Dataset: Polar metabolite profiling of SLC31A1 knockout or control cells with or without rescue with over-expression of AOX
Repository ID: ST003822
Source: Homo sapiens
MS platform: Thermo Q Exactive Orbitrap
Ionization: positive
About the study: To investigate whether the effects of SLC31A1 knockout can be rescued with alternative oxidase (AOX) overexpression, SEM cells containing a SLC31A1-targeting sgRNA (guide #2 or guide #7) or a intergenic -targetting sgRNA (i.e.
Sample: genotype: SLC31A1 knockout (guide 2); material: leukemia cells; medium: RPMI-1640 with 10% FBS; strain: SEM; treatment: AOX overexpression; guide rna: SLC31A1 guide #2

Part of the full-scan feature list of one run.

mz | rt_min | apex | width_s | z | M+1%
412.097 | 6.90 | 6.7e4 | 10 | - | -
344.096 | 6.90 | 6.5e4 | 16 | - | -
375.102 | 6.90 | 6.4e4 | 24 | - | -
164.055 | 6.90 | 6.4e4 | 9 | - | -
198.076 | 6.90 | 6.2e4 | 28 | - | -
156.029 | 6.90 | 5.6e4 | 68 | - | -
297.068 | 6.92 | 3.1e5 | 24 | - | -
274.080 | 6.92 | 3.0e5 | 12 | - | -
320.077 | 6.92 | 2.2e5 | 10 | - | -
282.083 | 6.92 | 1.8e5 | 19 | - | -
306.081 | 6.92 | 1.8e5 | 16 | - | -
401.069 | 6.92 | 1.4e5 | 12 | - | -
172.024 | 6.92 | 1.3e5 | 19 | - | -
313.102 | 6.92 | 1.3e5 | 27 | - | -
305.097 | 6.92 | 1.2e5 | 13 | - | -
463.088 | 6.92 | 1.2e5 | 28 | - | -
317.096 | 6.92 | 1.2e5 | 21 | - | -
258.108 | 6.92 | 9.7e4 | 25 | - | -
158.045 | 6.92 | 9.3e4 | 18 | - | -
347.071 | 6.92 | 9.1e4 | 18 | - | -
243.061 | 6.92 | 8.5e4 | 21 | - | -
413.081 | 6.92 | 6.9e4 | 12 | - | -
326.107 | 6.92 | 6.8e4 | 6 | - | -
267.145 | 6.92 | 5.9e4 | 10 | - | -
339.128 | 6.95 | 3.8e5 | 30 | - | -
302.097 | 6.95 | 3.6e5 | 22 | - | -
72.081 | 6.95 | 3.3e5 | 13 | - | -
325.063 | 6.95 | 2.1e5 | 16 | - | -
433.107 | 6.95 | 1.8e5 | 25 | - | -
297.118 | 6.95 | 1.8e5 | 25 | - | -
154.050 | 6.95 | 1.6e5 | 46 | - | -
424.107 | 6.95 | 1.3e5 | 6 | - | -
217.118 | 6.95 | 1.2e5 | 27 | - | -
298.052 | 6.95 | 1.2e5 | 18 | - | -
538.005 | 6.95 | 1.2e5 | 24 | - | -
272.076 | 6.95 | 1.1e5 | 27 | - | -
297.107 | 6.95 | 1.0e5 | 27 | - | -
288.071 | 6.95 | 9.6e4 | 10 | - | -
287.123 | 6.95 | 8.9e4 | 49 | - | -
510.145 | 6.95 | 8.8e4 | 24 | - | -
334.112 | 6.95 | 8.5e4 | 24 | - | -
179.081 | 6.95 | 7.4e4 | 18 | - | -
274.092 | 6.95 | 7.0e4 | 19 | - | -
306.118 | 6.95 | 6.9e4 | 10 | - | -
214.119 | 6.95 | 6.6e4 | 18 | - | -
426.123 | 6.95 | 6.3e4 | 12 | - | -
159.186 | 6.95 | 6.1e4 | 27 | - | -
240.070 | 6.95 | 5.9e4 | 12 | - | -
404.116 | 6.95 | 5.7e4 | 7 | - | -
361.123 | 6.97 | 2.8e5 | 22 | - | -
160.133 | 6.97 | 2.4e5 | 19 | - | -
119.090 | 6.97 | 1.9e5 | 25 | - | -
304.102 | 6.97 | 1.1e5 | 19 | - | -
261.144 | 6.97 | 1.1e5 | 22 | - | -
393.036 | 6.97 | 7.1e4 | 13 | - | -
372.056 | 6.97 | 6.5e4 | 10 | - | -
329.097 | 6.97 | 5.4e4 | 25 | - | -
156.102 | 7.00 | 3.0e5 | 19 | - | -
436.107 | 7.00 | 8.2e4 | 16 | - | -
444.378 | 7.00 | 8.0e4 | 52 | - | -
166.050 | 7.00 | 7.8e4 | 65 | - | -
391.133 | 7.00 | 7.7e4 | 6 | - | -
374.118 | 7.00 | 7.1e4 | 21 | - | -
329.086 | 7.00 | 6.5e4 | 6 | - | -
338.097 | 7.00 | 6.2e4 | 30 | - | -
116.058 | 7.02 | 1.3e5 | 19 | - | -
207.124 | 7.02 | 9.0e4 | 16 | - | -
286.103 | 7.02 | 7.3e4 | 22 | - | -
197.092 | 7.02 | 6.2e4 | 22 | - | -
121.081 | 7.05 | 4.5e5 | 19 | - | -
230.186 | 7.05 | 4.2e5 | 22 | - | -
116.037 | 7.05 | 4.1e5 | 10 | - | -
116.077 | 7.05 | 2.0e5 | 18 | - | -
208.075 | 7.05 | 1.6e5 | 19 | - | -
279.058 | 7.05 | 1.6e5 | 34 | - | -
116.063 | 7.05 | 1.6e5 | 22 | - | -
372.138 | 7.05 | 1.5e5 | 13 | - | -
247.070 | 7.05 | 1.4e5 | 25 | - | -
246.145 | 7.05 | 1.2e5 | 21 | - | -
291.082 | 7.05 | 1.2e5 | 42 | - | -
327.070 | 7.05 | 9.2e4 | 9 | - | -
342.128 | 7.05 | 8.9e4 | 25 | - | -
113.023 | 7.05 | 8.3e4 | 31 | - | -
373.074 | 7.05 | 7.8e4 | 15 | - | -
168.069 | 7.05 | 7.8e4 | 64 | - | -
417.064 | 7.05 | 7.2e4 | 12 | - | -
286.091 | 7.05 | 5.1e4 | 12 | - | -
167.154 | 7.07 | 2.0e5 | 76 | - | -
186.087 | 7.07 | 7.8e4 | 15 | - | -
490.154 | 7.07 | 7.4e4 | 13 | - | -
219.019 | 7.07 | 7.4e4 | 15 | - | -
193.061 | 7.07 | 6.9e4 | 42 | - | -
721.502 | 7.07 | 6.2e4 | 38 | - | -
244.093 | 7.10 | 1.4e5 | 41 | - | -
96.044 | 7.10 | 9.9e4 | 33 | - | -
121.087 | 7.10 | 9.6e4 | 13 | - | -
114.055 | 7.10 | 7.7e4 | 61 | - | -
323.079 | 7.10 | 7.0e4 | 15 | - | -
453.074 | 7.10 | 6.6e4 | 15 | - | -
79.029 | 7.10 | 6.4e4 | 12 | - | -
402.112 | 7.10 | 5.7e4 | 12 | - | -
241.154 | 7.12 | 3.3e5 | 24 | - | -
211.071 | 7.12 | 1.5e5 | 48 | - | -
648.190 | 7.12 | 7.8e4 | 10 | - | -
179.034 | 7.12 | 7.0e4 | 27 | - | -
170.045 | 7.12 | 6.9e4 | 28 | - | -
84.064 | 7.12 | 6.6e4 | 28 | - | -
383.053 | 7.12 | 5.8e4 | 15 | - | -
302.134 | 7.12 | 5.8e4 | 19 | - | -
197.044 | 7.15 | 3.8e5 | 25 | - | -
347.096 | 7.15 | 3.0e5 | 71 | - | -
190.107 | 7.15 | 2.5e5 | 77 | - | -
263.090 | 7.15 | 1.6e5 | 19 | - | -
462.159 | 7.15 | 1.4e5 | 18 | - | -
183.029 | 7.15 | 1.4e5 | 30 | - | -
555.109 | 7.15 | 1.3e5 | 19 | - | -
328.113 | 7.15 | 1.1e5 | 18 | - | -
260.124 | 7.15 | 8.9e4 | 58 | - | -
410.128 | 7.15 | 7.9e4 | 24 | - | -
263.189 | 7.15 | 6.4e4 | 19 | - | -
221.107 | 7.15 | 5.8e4 | 22 | - | -
178.050 | 7.15 | 5.0e4 | 10 | - | -
390.119 | 7.17 | 4.0e5 | 31 | 1 | 24
246.061 | 7.17 | 2.4e5 | 75 | - | -
380.089 | 7.17 | 1.4e5 | 92 | - | -
385.155 | 7.17 | 1.2e5 | 13 | - | -
155.034 | 7.17 | 1.1e5 | 25 | - | -
365.117 | 7.17 | 6.5e4 | 10 | - | -
262.962 | 7.17 | 6.3e4 | 15 | - | -
130.159 | 7.20 | 2.2e5 | 60 | - | -
289.072 | 7.20 | 2.1e5 | 21 | - | -
230.066 | 7.20 | 2.0e5 | 95 | - | -
169.061 | 7.20 | 1.4e5 | 34 | - | -
377.087 | 7.20 | 1.1e5 | 13 | - | -
389.121 | 7.20 | 1.0e5 | 39 | - | -
533.130 | 7.20 | 8.9e4 | 18 | - | -
433.329 | 7.20 | 7.9e4 | 152 | - | -
213.160 | 7.20 | 7.1e4 | 39 | - | -
499.066 | 7.20 | 7.0e4 | 6 | - | -
294.054 | 7.20 | 6.1e4 | 9 | - | -
139.039 | 7.20 | 5.6e4 | 15 | - | -
184.112 | 7.20 | 5.1e4 | 10 | - | -
308.133 | 7.22 | 3.3e5 | 42 | 1 | 18
141.018 | 7.22 | 1.4e5 | 25 | - | -
399.068 | 7.22 | 7.4e4 | 13 | - | -
288.070 | 7.22 | 5.0e4 | 9 | - | -
227.055 | 7.25 | 4.5e5 | 25 | - | -
444.148 | 7.25 | 3.6e5 | 13 | 1 | 30
279.070 | 7.25 | 1.3e5 | 89 | - | -
118.065 | 7.25 | 1.2e5 | 19 | - | -
301.031 | 7.25 | 8.5e4 | 31 | - | -
139.087 | 7.25 | 7.1e4 | 28 | - | -
194.113 | 7.25 | 5.9e4 | 15 | - | -
387.089 | 7.25 | 5.8e4 | 9 | - | -
73.028 | 7.25 | 5.1e4 | 10 | - | -
127.076 | 7.27 | 4.5e5 | 15 | - | -
225.072 | 7.27 | 4.0e5 | 34 | - | -
123.079 | 7.27 | 3.7e5 | 21 | - | -
191.105 | 7.27 | 3.7e5 | 13 | - | -
119.049 | 7.27 | 2.2e5 | 15 | - | -
209.044 | 7.27 | 2.1e5 | 25 | - | -
150.102 | 7.27 | 1.8e5 | 16 | - | -
167.105 | 7.27 | 1.5e5 | 13 | - | -
189.123 | 7.27 | 1.5e5 | 15 | - | -
173.044 | 7.27 | 8.7e4 | 28 | - | -
144.029 | 7.27 | 6.8e4 | 31 | - | -
138.102 | 7.27 | 6.4e4 | 15 | - | -
263.057 | 7.27 | 6.3e4 | 9 | - | -
123.044 | 7.29 | 4.6e5 | 15 | - | -
454.176 | 7.29 | 4.3e5 | 15 | 1 | 20
428.091 | 7.29 | 2.8e5 | 21 | - | -
333.128 | 7.29 | 2.5e5 | 88 | - | -
148.087 | 7.29 | 2.0e5 | 21 | - | -
147.044 | 7.29 | 2.0e5 | 15 | - | -
322.102 | 7.29 | 1.6e5 | 36 | - | -
194.092 | 7.29 | 1.5e5 | 30 | - | -
144.096 | 7.29 | 1.2e5 | 18 | - | -
107.060 | 7.29 | 8.7e4 | 13 | - | -
250.988 | 7.29 | 6.9e4 | 27 | - | -
233.134 | 7.29 | 6.5e4 | 9 | - | -
135.055 | 7.29 | 6.0e4 | 12 | - | -
202.180 | 7.29 | 5.7e4 | 22 | - | -
156.074 | 7.32 | 3.5e5 | 13 | - | -
367.048 | 7.32 | 1.9e5 | 34 | - | -
786.157 | 7.32 | 1.6e5 | 10 | - | -
421.334 | 7.32 | 1.0e5 | 19 | - | -
154.097 | 7.32 | 9.7e4 | 19 | - | -
130.123 | 7.32 | 9.5e4 | 31 | - | -
153.089 | 7.32 | 9.5e4 | 7 | - | -
389.030 | 7.32 | 8.5e4 | 24 | - | -
172.133 | 7.32 | 8.3e4 | 63 | - | -
273.108 | 7.32 | 7.9e4 | 64 | - | -
129.092 | 7.32 | 7.3e4 | 9 | - | -
208.045 | 7.34 | 1.8e5 | 66 | - | -
183.124 | 7.34 | 1.6e5 | 22 | - | -
123.040 | 7.34 | 1.2e5 | 42 | - | -
117.068 | 7.34 | 1.1e5 | 16 | - | -
319.076 | 7.34 | 9.8e4 | 31 | - | -
318.117 | 7.34 | 9.6e4 | 42 | - | -
164.082 | 7.34 | 7.3e4 | 46 | - | -
452.320 | 7.34 | 5.3e4 | 10 | - | -
164.092 | 7.34 | 4.8e4 | 10 | - | -
190.035 | 7.37 | 2.8e5 | 72 | - | -
390.102 | 7.37 | 2.0e5 | 48 | - | -
153.066 | 7.37 | 2.0e5 | 36 | - | -
327.102 | 7.37 | 1.6e5 | 43 | - | -
128.071 | 7.39 | 2.8e5 | 16 | - | -
122.081 | 7.39 | 1.5e5 | 15 | - | -
302.086 | 7.39 | 1.1e5 | 64 | - | -
113.071 | 7.39 | 4.8e4 | 13 | - | -
201.051 | 7.42 | 2.6e5 | 24 | - | -
233.113 | 7.42 | 1.7e5 | 49 | - | -
345.080 | 7.42 | 1.5e5 | 77 | - | -
332.144 | 7.42 | 1.2e5 | 113 | - | -
256.204 | 7.42 | 1.2e5 | 21 | - | -
234.077 | 7.42 | 7.8e4 | 37 | - | -
384.102 | 7.42 | 5.7e4 | 21 | - | -
229.154 | 7.44 | 9.1e4 | 18 | - | -
379.085 | 7.47 | 1.0e5 | 27 | - | -
344.096 | 7.47 | 9.0e4 | 37 | - | -
232.129 | 7.47 | 8.6e4 | 31 | - | -
385.073 | 7.47 | 7.8e4 | 31 | - | -
271.092 | 7.47 | 6.3e4 | 10 | - | -
230.027 | 7.49 | 3.3e5 | 70 | - | -
164.067 | 7.49 | 1.9e5 | 37 | - | -
177.160 | 7.49 | 7.8e4 | 30 | - | -
89.034 | 7.54 | 1.3e5 | 15 | - | -
296.084 | 7.54 | 6.4e4 | 20 | - | -
512.160 | 7.54 | 6.3e4 | 42 | - | -
208.154 | 7.54 | 5.2e4 | 21 | - | -
170.129 | 7.57 | 2.0e5 | 33 | - | -
307.065 | 7.57 | 1.7e5 | 66 | - | -
206.066 | 7.57 | 1.7e5 | 27 | - | -
209.059 | 7.57 | 1.1e5 | 20 | - | -
447.111 | 7.57 | 1.1e5 | 30 | - | -
286.055 | 7.57 | 7.4e4 | 24 | - | -
466.154 | 7.57 | 6.3e4 | 20 | - | -
135.076 | 7.57 | 6.3e4 | 27 | - | -
170.045 | 7.57 | 5.2e4 | 20 | - | -
246.097 | 7.59 | 2.2e5 | 28 | - | -
194.117 | 7.59 | 1.8e5 | 109 | - | -
285.071 | 7.59 | 1.5e5 | 72 | - | -
288.118 | 7.59 | 1.2e5 | 20 | - | -
319.112 | 7.59 | 1.1e5 | 36 | - | -
195.038 | 7.59 | 7.5e4 | 14 | - | -
367.016 | 7.62 | 8.1e4 | 11 | - | -
151.087 | 7.62 | 6.1e4 | 9 | - | -
387.088 | 7.62 | 5.1e4 | 24 | - | -
318.128 | 7.64 | 2.2e5 | 18 | - | -
277.090 | 7.64 | 9.3e4 | 37 | - | -
253.111 | 7.64 | 8.9e4 | 45 | - | -
299.086 | 7.64 | 4.8e4 | 18 | - | -
385.134 | 7.67 | 1.5e5 | 13 | - | -
448.118 | 7.67 | 1.0e5 | 11 | - | -
316.112 | 7.67 | 5.6e4 | 18 | - | -
160.133 | 7.69 | 1.7e5 | 22 | - | -
200.103 | 7.69 | 1.5e5 | 66 | - | -
144.102 | 7.69 | 8.8e4 | 15 | - | -
510.145 | 7.69 | 7.4e4 | 15 | - | -
302.134 | 7.69 | 6.2e4 | 25 | - | -
140.082 | 7.69 | 6.1e4 | 37 | - | -
197.056 | 7.69 | 4.7e4 | 11 | - | -
173.092 | 7.72 | 3.6e5 | 25 | - | -
391.086 | 7.72 | 2.3e5 | 22 | - | -
415.083 | 7.72 | 1.2e5 | 25 | - | -
218.113 | 7.72 | 7.7e4 | 17 | - | -
196.108 | 7.72 | 5.0e4 | 7 | - | -
158.092 | 7.74 | 2.7e5 | 22 | - | -
292.083 | 7.74 | 9.8e4 | 12 | - | -
344.057 | 7.74 | 6.2e4 | 15 | - | -
296.123 | 7.74 | 5.7e4 | 30 | - | -
121.063 | 7.74 | 5.5e4 | 9 | - | -
273.119 | 7.77 | 2.9e5 | 42 | - | -
301.066 | 7.77 | 7.5e4 | 7 | - | -
304.102 | 7.77 | 7.4e4 | 21 | - | -
373.074 | 7.77 | 6.9e4 | 30 | - | -
243.097 | 7.79 | 2.3e5 | 19 | - | -
359.038 | 7.79 | 1.9e5 | 9 | - | -
205.191 | 7.79 | 1.9e5 | 91 | - | -
213.124 | 7.79 | 1.6e5 | 15 | - | -
306.074 | 7.79 | 1.4e5 | 13 | - | -
342.128 | 7.79 | 9.3e4 | 36 | - | -
458.085 | 7.79 | 7.4e4 | 15 | - | -
121.040 | 7.79 | 7.0e4 | 9 | - | -
285.155 | 7.79 | 7.0e4 | 25 | - | -
349.123 | 7.79 | 6.9e4 | 7 | - | -
323.079 | 7.79 | 6.7e4 | 31 | - | -
354.082 | 7.82 | 2.1e5 | 6 | - | -
261.108 | 7.82 | 1.4e5 | 85 | - | -
244.129 | 7.82 | 1.2e5 | 18 | - | -
178.035 | 7.82 | 1.2e5 | 46 | - | -
364.097 | 7.82 | 9.4e4 | 34 | - | -
346.112 | 7.82 | 8.8e4 | 27 | - | -
217.071 | 7.82 | 8.4e4 | 34 | - | -
434.079 | 7.82 | 8.3e4 | 13 | - | -
303.118 | 7.82 | 7.9e4 | 60 | - | -
350.107 | 7.82 | 7.6e4 | 6 | - | -
161.165 | 7.82 | 7.6e4 | 25 | - | -
250.988 | 7.82 | 7.2e4 | 15 | - | -
374.106 | 7.82 | 7.0e4 | 33 | - | -
249.080 | 7.82 | 6.7e4 | 31 | - | -
528.101 | 7.82 | 6.7e4 | 6 | - | -
342.101 | 7.82 | 6.2e4 | 18 | - | -
213.160 | 7.82 | 5.7e4 | 12 | - | -
243.047 | 7.84 | 4.6e5 | 15 | - | -
172.061 | 7.84 | 2.9e5 | 36 | - | -
221.065 | 7.84 | 1.3e5 | 15 | - | -
428.138 | 7.84 | 8.5e4 | 21 | - | -
377.117 | 7.87 | 2.6e5 | 70 | - | -
258.061 | 7.87 | 2.2e5 | 45 | - | -
331.043 | 7.87 | 2.1e5 | 12 | - | -
332.060 | 7.87 | 2.0e5 | 22 | - | -
196.060 | 7.87 | 2.0e5 | 36 | - | -
160.024 | 7.87 | 1.6e5 | 39 | - | -
326.088 | 7.87 | 1.5e5 | 10 | - | -
500.105 | 7.87 | 1.4e5 | 12 | - | -
451.118 | 7.87 | 1.2e5 | 19 | - | -
148.097 | 7.87 | 1.0e5 | 22 | - | -
120.070 | 7.87 | 9.6e4 | 21 | - | -
96.044 | 7.87 | 8.4e4 | 76 | - | -
336.128 | 7.87 | 7.1e4 | 33 | - | -
384.091 | 7.87 | 6.7e4 | 7 | - | -
584.143 | 7.87 | 6.5e4 | 13 | - | -
385.126 | 7.89 | 3.1e5 | 12 | - | -
149.027 | 7.89 | 2.6e5 | 12 | - | -
349.086 | 7.89 | 2.3e5 | 25 | - | -
272.088 | 7.89 | 2.3e5 | 31 | - | -
360.139 | 7.89 | 1.6e5 | 81 | - | -
375.149 | 7.89 | 1.4e5 | 42 | - | -
198.040 | 7.89 | 1.0e5 | 7 | - | -
294.118 | 7.89 | 7.9e4 | 15 | - | -
306.129 | 7.92 | 4.5e5 | 15 | - | -
303.048 | 7.92 | 4.1e5 | 10 | - | -
159.076 | 7.92 | 4.0e5 | 24 | - | -
319.004 | 7.92 | 3.4e5 | 19 | - | -
151.029 | 7.92 | 1.3e5 | 16 | - | -
178.123 | 7.92 | 1.3e5 | 18 | - | -
502.120 | 7.92 | 1.2e5 | 7 | - | -
471.112 | 7.92 | 1.2e5 | 9 | - | -
154.044 | 7.92 | 8.5e4 | 51 | - | -
158.081 | 7.92 | 8.5e4 | 61 | - | -
237.108 | 7.92 | 8.3e4 | 39 | - | -
362.043 | 7.92 | 7.8e4 | 9 | - | -
144.138 | 7.92 | 7.0e4 | 55 | - | -
370.133 | 7.92 | 7.0e4 | 15 | - | -
298.093 | 7.94 | 3.4e5 | 10 | - | -
191.979 | 7.94 | 2.3e5 | 25 | - | -
195.061 | 7.94 | 2.1e5 | 42 | - | -
330.129 | 7.94 | 1.7e5 | 61 | - | -
228.098 | 7.94 | 1.4e5 | 55 | - | -
192.036 | 7.94 | 1.4e5 | 21 | - | -
247.129 | 7.94 | 1.3e5 | 12 | - | -
363.139 | 7.94 | 1.1e5 | 51 | - | -
302.052 | 7.94 | 8.7e4 | 6 | - | -
322.112 | 7.94 | 7.9e4 | 25 | - | -
285.107 | 7.94 | 6.9e4 | 25 | - | -
366.114 | 7.97 | 3.6e5 | 10 | - | -
359.107 | 7.97 | 3.4e5 | 28 | - | -
376.133 | 7.97 | 3.1e5 | 58 | - | -
363.091 | 7.97 | 3.0e5 | 18 | - | -
271.092 | 7.97 | 2.9e5 | 31 | - | -
810.127 | 7.97 | 2.9e5 | 16 | 1 | 33
129.066 | 7.97 | 2.6e5 | 21 | - | -
344.089 | 7.97 | 2.0e5 | 9 | - | -
112.039 | 7.97 | 2.0e5 | 25 | - | -
356.108 | 7.97 | 1.9e5 | 40 | - | -
98.984 | 7.97 | 1.8e5 | 13 | - | -
494.150 | 7.97 | 1.5e5 | 16 | - | -
325.007 | 7.97 | 1.1e5 | 10 | - | -
140.071 | 7.97 | 1.0e5 | 22 | - | -
286.139 | 7.97 | 8.5e4 | 6 | - | -
220.129 | 7.97 | 7.7e4 | 49 | - | -
285.013 | 7.97 | 7.0e4 | 10 | - | -
140.011 | 7.97 | 7.0e4 | 6 | - | -
372.091 | 7.97 | 6.4e4 | 12 | - | -
305.133 | 7.97 | 6.3e4 | 15 | - | -
340.046 | 7.99 | 3.7e5 | 7 | - | -
338.049 | 7.99 | 3.6e5 | 7 | - | -
215.055 | 7.99 | 3.6e5 | 25 | - | -
566.132 | 7.99 | 3.1e5 | 18 | - | -
719.053 | 7.99 | 3.0e5 | 7 | - | -
286.103 | 7.99 | 2.6e5 | 18 | - | -
173.021 | 7.99 | 2.6e5 | 12 | - | -
446.052 | 7.99 | 2.4e5 | 7 | - | -
193.047 | 7.99 | 2.3e5 | 22 | - | -
127.050 | 7.99 | 2.3e5 | 19 | - | -
336.052 | 7.99 | 2.2e5 | 7 | - | -
444.055 | 7.99 | 2.1e5 | 7 | - | -
269.077 | 7.99 | 1.8e5 | 21 | - | -
227.103 | 7.99 | 1.8e5 | 28 | - | -
177.043 | 7.99 | 1.7e5 | 6 | - | -
499.056 | 7.99 | 1.7e5 | 7 | - | -
297.068 | 7.99 | 1.6e5 | 12 | - | -
150.066 | 7.99 | 1.6e5 | 16 | - | -
342.043 | 7.99 | 1.4e5 | 7 | - | -
264.107 | 7.99 | 1.4e5 | 28 | - | -
707.070 | 7.99 | 1.3e5 | 7 | - | -
413.062 | 7.99 | 1.2e5 | 15 | - | -
254.077 | 7.99 | 9.9e4 | 15 | - | -
554.132 | 7.99 | 7.5e4 | 15 | - | -
